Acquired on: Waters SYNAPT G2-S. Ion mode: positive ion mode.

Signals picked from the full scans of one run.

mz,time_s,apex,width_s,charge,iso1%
791.513,691,8.3e3,89,-,-
878.578,691,8.3e3,97,-,-
719.484,691,8.2e3,45,-,-
795.542,691,8.0e3,58,-,-
753.099,691,8.0e3,52,-,-
752.902,691,7.9e3,59,-,-
836.561,691,7.8e3,59,-,-
677.447,691,7.5e3,89,-,-
762.699,691,7.4e3,52,-,-
758.314,691,7.2e3,67,-,-
715.461,691,7.1e3,44,-,-
720.879,691,7.0e3,75,-,-
800.516,691,6.8e3,81,-,-
786.534,691,6.8e3,95,-,-
758.705,691,6.7e3,81,-,-
848.570,691,6.5e3,37,-,-
759.694,691,6.5e3,59,-,-
746.307,691,6.4e3,81,-,-
726.880,691,6.3e3,52,-,-
880.588,691,6.3e3,37,-,-
787.726,691,6.2e3,67,-,-
745.504,691,6.1e3,81,-,-
709.973,691,5.1e3,59,-,-
758.496,699,1.2e4,67,-,-
811.538,699,1.2e4,74,-,-
786.510,699,1.2e4,59,-,-
714.477,699,1.1e4,74,-,-
808.537,699,1.1e4,67,-,-
728.479,699,1.1e4,81,-,-
708.477,699,1.1e4,53,-,-
803.523,699,1.0e4,74,-,-
726.484,699,1.0e4,89,-,-
725.487,699,1.0e4,75,-,-
773.523,699,1.0e4,45,-,-
745.991,699,9.9e3,81,2,108
824.533,699,8.5e3,67,-,-
734.299,699,8.4e3,74,-,-
763.325,699,8.3e3,75,-,-
806.524,699,8.2e3,52,-,-
756.897,699,8.1e3,74,-,-
